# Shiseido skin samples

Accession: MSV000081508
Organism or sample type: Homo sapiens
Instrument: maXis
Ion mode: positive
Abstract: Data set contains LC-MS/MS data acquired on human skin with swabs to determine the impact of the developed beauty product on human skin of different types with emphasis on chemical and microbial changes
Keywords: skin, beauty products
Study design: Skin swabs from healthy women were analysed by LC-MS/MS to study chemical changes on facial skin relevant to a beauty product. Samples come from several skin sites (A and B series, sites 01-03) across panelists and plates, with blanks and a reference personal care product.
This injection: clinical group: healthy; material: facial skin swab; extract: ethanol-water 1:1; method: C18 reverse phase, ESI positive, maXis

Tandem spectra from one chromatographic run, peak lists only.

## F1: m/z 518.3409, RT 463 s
518.346 100
509.996 30
507.496 27
507.537 25
326.256 23
508.001 23
507.847 20
189.119 19
493.899 17
480.811 17
313.278 16
308.231 16
227.126 15
223.074 14

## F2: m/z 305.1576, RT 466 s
305.159 100
282.904 4
273.117 2

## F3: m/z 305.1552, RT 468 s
305.155 100
218.819 2

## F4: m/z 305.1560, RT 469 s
305.156 100
175.893 6
297.922 5
225.892 4
236.934 4
232.973 2

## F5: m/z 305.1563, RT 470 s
305.156 100
214.152 9
303.153 9
270.922 6

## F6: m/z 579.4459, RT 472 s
311.296 100
312.296 27
579.442 26
163.149 7
533.806 7
313.296 6
309.191 5
548.887 5
411.346 5
577.418 5
189.110 4
207.128 4
359.686 4
316.192 4

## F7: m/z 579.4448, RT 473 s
311.295 100
579.443 20
430.366 13
429.348 12
207.118 11
559.400 10
302.876 8
307.107 7
558.767 6
211.205 6
466.864 6
322.870 6
328.175 6
395.361 6

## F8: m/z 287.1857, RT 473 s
287.182 100
263.080 82
150.133 36
285.140 33
219.053 29
193.043 28

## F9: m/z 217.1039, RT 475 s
217.106 100
200.086 23
200.937 22
158.966 21

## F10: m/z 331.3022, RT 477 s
331.301 100
253.278 22
313.283 21
101.063 20
117.071 19
274.870 17

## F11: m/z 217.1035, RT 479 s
217.104 100
165.993 5

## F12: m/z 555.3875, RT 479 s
555.387 100
553.390 16
553.723 14
123.114 12
552.633 11
177.117 10
249.077 8
369.082 8
397.380 8
323.300 8
498.804 8
232.136 7
520.773 7
537.464 7

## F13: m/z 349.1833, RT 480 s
349.181 100
162.904 19
320.893 18
131.087 18
318.196 17
333.301 16
331.295 15
302.887 14
322.897 14
312.792 13
280.961 8
347.180 7
265.148 4

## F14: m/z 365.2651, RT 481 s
365.266 100
326.148 13
321.108 12
300.876 11
225.114 7
157.103 7
184.893 7
216.139 7
279.906 7
363.234 7
301.233 4
320.931 3

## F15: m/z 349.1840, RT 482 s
349.186 100
331.298 15
147.082 13
238.059 12
330.845 9
332.308 8
313.284 7
326.308 7

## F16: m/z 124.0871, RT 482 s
124.086 100
124.035 19
123.092 9
124.134 6

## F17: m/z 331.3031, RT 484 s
331.302 100
329.195 38
314.214 22
138.908 17
292.872 16
308.903 16
99.059 16
77.004 15
259.862 14
155.121 13
288.281 4
266.791 4

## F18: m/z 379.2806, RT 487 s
379.282 100
318.014 8
377.259 7
359.256 6
346.118 6
377.323 5
377.731 3

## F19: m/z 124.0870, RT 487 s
124.086 100
105.954 5

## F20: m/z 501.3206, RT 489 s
499.387 100
501.321 59
438.826 38
95.089 20
307.161 19
422.313 19
499.237 18
322.862 17
361.828 17
227.196 16
236.141 15
158.961 15
390.870 15
430.338 14

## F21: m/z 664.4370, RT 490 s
664.432 100
661.468 10
662.466 8
613.354 7
546.322 7
136.059 6
614.326 6
601.755 5
300.245 5
508.276 5
309.274 5
662.300 5
601.139 5
121.042 5

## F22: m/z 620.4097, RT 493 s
620.408 100
248.127 10
183.076 10
498.812 9
618.859 8
375.197 8
613.335 7
213.154 7
341.203 6
618.379 6
146.015 6
477.980 6
449.321 6
554.771 6

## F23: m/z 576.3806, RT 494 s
576.385 100
574.418 21
329.185 10
461.827 9
392.196 8
257.899 8
531.777 7
498.796 7
573.862 7
566.397 6
177.114 6
300.884 6
376.195 6
503.307 6

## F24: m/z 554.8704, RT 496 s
554.873 100
476.848 20
178.118 19
342.768 18
392.854 18
468.322 17
288.253 16
177.112 15
543.380 15
399.270 15
551.162 15
205.138 14
402.309 14
529.383 13

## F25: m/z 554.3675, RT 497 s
554.372 100
533.975 21
536.803 19
538.749 19
499.753 14
393.259 14
511.382 14
175.992 13
490.783 12
261.226 12
552.684 11
451.952 11
133.975 11
323.293 10

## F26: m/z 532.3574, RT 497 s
532.361 100
525.286 17
529.381 16
228.209 15
311.302 13
184.888 13
454.788 13
178.111 12
530.336 12
529.877 11
340.293 11
529.539 11
133.081 10
463.219 9

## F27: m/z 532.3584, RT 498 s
530.334 100
424.816 95
495.391 92
481.302 71
493.757 59
144.069 56
526.294 47
530.369 47
345.255 41
510.747 41
404.849 24
529.413 16
192.918 10

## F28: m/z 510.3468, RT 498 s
510.345 100
177.105 15
230.212 14
230.051 13
378.751 12
461.872 11
162.137 11
257.177 10
492.373 8
508.829 8
217.094 8
508.358 7
240.916 5

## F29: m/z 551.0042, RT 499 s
480.986 100
389.932 84
528.993 82
133.976 75
549.420 70
502.788 68
317.938 54
504.839 53
537.013 53
155.978 53
227.204 51
534.773 46
459.341 44
411.287 43

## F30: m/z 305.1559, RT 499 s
305.156 100
164.904 5
238.875 4
273.163 4
280.911 3
245.130 2
205.819 1

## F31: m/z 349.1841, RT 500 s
349.183 100
263.078 15
219.019 9
128.956 9
290.868 8
293.220 7
300.889 7
225.095 7
347.262 1

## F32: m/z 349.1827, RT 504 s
349.182 100
292.108 12
347.248 10
347.182 8
347.222 8
294.178 8
298.144 5

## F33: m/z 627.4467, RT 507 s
627.447 100
457.219 36
625.403 29
625.904 27
575.849 27
309.277 19
170.073 18
390.855 17
310.311 17
458.743 16
531.796 16
259.221 15
346.797 14
606.839 13

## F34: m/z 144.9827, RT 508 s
121.967 100
144.980 81
103.958 18
102.061 5

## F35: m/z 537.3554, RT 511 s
537.356 100
227.192 43
282.295 39
454.689 25
240.919 22
496.969 22
228.205 21
265.161 20
535.380 19
418.812 18
164.919 17
535.834 16
222.062 15
492.861 14

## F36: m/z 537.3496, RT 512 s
537.351 100
195.101 25
535.403 25
247.084 22
106.036 21
281.307 21
183.177 21
165.162 20
299.301 20
227.196 18
367.859 18
534.386 17
491.825 15
445.785 14

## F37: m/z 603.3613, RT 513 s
603.369 100
600.462 27
601.434 21
601.463 21
476.266 16
554.722 12
225.114 12
313.165 12
379.114 11
435.198 10
506.680 10
491.254 10
301.283 9
558.770 9

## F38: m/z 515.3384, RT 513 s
515.341 100
513.411 32
467.762 9
513.359 9
513.282 8
421.800 8
512.329 8
137.131 8
512.890 7
228.254 7
200.169 7
81.071 7
424.747 7
399.909 7

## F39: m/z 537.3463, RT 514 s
537.348 100
282.278 29
299.308 29
464.740 24
228.206 23
490.865 21
209.117 20
206.890 19
279.210 19
498.280 18
437.745 16
501.272 16
422.804 15
137.136 14

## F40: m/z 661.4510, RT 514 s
661.451 100
587.440 9
293.197 8
659.661 8
200.097 8
402.871 8
640.425 7
463.250 7
596.851 6
659.948 6
265.214 6
340.842 6
646.631 6
659.500 6

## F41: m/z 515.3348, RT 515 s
515.342 100
513.402 39
382.827 25
380.831 23
312.293 23
310.204 20
190.904 20
140.053 19
386.078 18
472.287 16
482.750 16
450.830 14
471.429 12
500.266 10

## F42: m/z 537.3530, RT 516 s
537.359 100
282.272 57
535.396 57
152.062 44
518.738 42
465.390 41
490.770 38
461.796 37
184.887 36
300.305 32
368.889 29
437.243 26
520.728 26
497.073 24

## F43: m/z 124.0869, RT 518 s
124.087 100
107.058 3

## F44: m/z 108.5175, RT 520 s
91.055 100

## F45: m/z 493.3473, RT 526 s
493.343 100
338.868 30
240.909 20
80.947 20
184.881 16
163.073 16
111.082 15
162.933 14
327.252 13
140.056 12
262.870 9
429.837 8
489.915 6
356.882 3

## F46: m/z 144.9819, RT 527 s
121.965 100
144.981 93
103.953 16
122.970 15
131.958 13
126.913 9
124.004 8

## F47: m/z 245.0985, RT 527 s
245.097 100
176.065 18
188.142 14
176.998 8
236.978 4

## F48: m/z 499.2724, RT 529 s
499.274 100
305.156 12
284.819 10
244.945 9
497.267 8
341.883 8
340.880 7
434.780 6
312.878 6
436.725 6
445.762 6
412.384 6
324.854 6
334.841 5

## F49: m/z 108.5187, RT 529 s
108.086 100

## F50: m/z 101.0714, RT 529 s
101.073 100

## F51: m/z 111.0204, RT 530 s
108.515 100

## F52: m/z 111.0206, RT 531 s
91.048 100

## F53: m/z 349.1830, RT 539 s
349.184 100
177.029 9
162.908 7
262.851 5

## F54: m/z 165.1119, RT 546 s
125.083 100

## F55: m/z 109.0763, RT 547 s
109.077 100
108.057 20

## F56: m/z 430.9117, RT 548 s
322.876 100
428.298 71
223.008 62
191.098 61
272.969 60
324.866 59
226.952 51
429.250 47
429.320 43
346.072 19
231.177 11
294.935 9
347.741 9

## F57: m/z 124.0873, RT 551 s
124.087 100
123.092 16
124.034 3

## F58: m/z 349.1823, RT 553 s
349.184 100
269.107 12
347.260 11
281.999 7
294.099 6
302.882 6
330.961 5

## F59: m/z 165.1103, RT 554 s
165.109 100
141.074 28
125.082 25
148.089 21
107.087 19

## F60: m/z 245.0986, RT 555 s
245.097 100
120.081 23
229.127 16
80.948 9
168.096 9

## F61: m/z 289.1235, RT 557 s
289.121 100
240.914 32

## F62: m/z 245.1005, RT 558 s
245.099 100
107.963 13
107.953 8

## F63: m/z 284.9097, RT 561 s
90.978 100
283.197 71
240.927 60
218.986 50
151.151 39
82.955 37
222.904 35
283.076 34
200.927 15
265.038 5

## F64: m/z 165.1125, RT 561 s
165.109 100
125.082 46
118.965 22

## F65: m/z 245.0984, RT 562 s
245.101 100
190.131 12

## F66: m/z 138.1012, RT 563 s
137.006 100
138.101 55

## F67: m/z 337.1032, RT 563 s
337.099 100
335.162 63
268.076 35

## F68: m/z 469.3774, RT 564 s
469.379 100
422.791 41
338.874 19
352.828 18
232.901 17
400.805 17
305.183 16
345.826 16
362.841 15
380.827 15
339.858 14
467.242 13
342.831 10
337.098 8

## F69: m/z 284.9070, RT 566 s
240.920 100
283.196 38
283.285 34
241.274 33
283.017 32
80.952 30
253.920 27
216.916 26
222.917 24
200.933 23
239.152 17
258.807 5

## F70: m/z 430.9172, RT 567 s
226.953 100
158.966 26
294.942 24
293.205 22
278.900 18
304.971 18
386.845 17
89.059 17
392.203 13
429.286 13
403.873 11
429.244 11
429.330 9
388.899 4

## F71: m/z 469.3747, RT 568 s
469.377 100
302.856 20
200.924 18
157.081 18
344.801 17
206.891 16
298.968 15
214.989 14
422.781 13
322.840 11
425.770 10
187.098 10
241.006 8
421.783 5

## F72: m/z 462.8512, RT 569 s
158.960 100
90.977 59
257.080 32
346.817 30
82.944 29
143.034 26
461.002 25
256.909 25
271.993 24
294.942 21
340.844 17
444.990 15
394.456 13
281.185 6

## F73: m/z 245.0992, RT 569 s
245.100 100
107.967 21
163.103 19
178.122 16
144.040 12
178.914 12

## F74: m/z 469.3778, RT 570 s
469.383 100
420.785 19
332.967 17
278.902 14
358.844 14
423.828 13
381.794 12
401.276 12
423.802 12
360.853 9
344.823 8
352.834 7
363.102 5

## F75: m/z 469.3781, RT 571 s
469.378 100
301.093 21
287.224 15
162.938 15
252.995 12
284.810 12
133.082 11
226.945 10
265.159 9
425.814 8
172.886 3

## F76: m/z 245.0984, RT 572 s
245.098 100
206.141 28
172.085 23
124.085 23
107.963 22
228.146 11

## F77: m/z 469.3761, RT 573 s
469.376 100
286.834 9
303.820 9
222.919 8
423.790 8
344.812 8
217.048 7
382.978 6
405.185 6
223.171 6
422.791 6
467.261 5
354.825 5
467.356 4

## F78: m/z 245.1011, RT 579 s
245.099 100
124.090 27
188.104 21
186.060 20
242.811 13

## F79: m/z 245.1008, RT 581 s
245.100 100
124.090 26
208.954 16
179.077 16
176.065 14
189.121 8
204.991 8
107.965 6
108.945 4

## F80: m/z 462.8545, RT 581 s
226.948 100
158.966 62
240.915 37
461.267 27
245.120 26
293.210 24
350.963 19
294.943 13
402.814 11
392.793 10

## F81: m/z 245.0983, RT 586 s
107.964 100
124.088 94
158.960 85

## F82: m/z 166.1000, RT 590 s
166.098 100
124.081 26
148.060 19
107.055 16
109.078 14
148.083 6

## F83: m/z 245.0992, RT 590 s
245.101 100
158.964 38
124.088 25
178.899 19
177.014 19
175.945 16
228.106 9
243.281 9
90.974 6

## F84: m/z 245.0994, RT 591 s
245.097 100
163.100 23
204.087 23
185.061 13

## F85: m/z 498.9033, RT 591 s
226.951 100
294.933 87
390.857 82
497.294 67
158.962 55
362.921 46
218.944 43
300.881 39
436.870 36
323.874 32
495.858 32
176.069 28
461.778 27
428.830 27

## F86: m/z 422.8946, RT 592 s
240.916 100
308.905 60
222.907 43
361.846 26
241.919 23
378.876 20
312.872 18
421.278 16
421.221 15
310.901 14
158.969 14
354.905 14
200.920 13
242.920 13

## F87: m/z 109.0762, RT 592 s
109.075 100

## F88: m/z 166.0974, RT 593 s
124.088 100
148.087 41
136.051 9

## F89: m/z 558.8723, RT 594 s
322.871 100
240.916 90
376.895 75
400.861 75
307.856 50
227.879 47
309.903 46
309.025 39
510.974 38
418.874 38
381.827 37
131.070 34
342.857 34
330.888 32

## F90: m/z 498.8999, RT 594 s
226.951 100
158.965 67
450.968 26
90.976 24
314.920 24
344.853 24
323.884 24
301.883 23
322.865 23
336.828 20
497.393 19
368.873 19
420.817 19
323.853 19

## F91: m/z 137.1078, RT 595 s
137.106 100
98.098 27
97.079 23
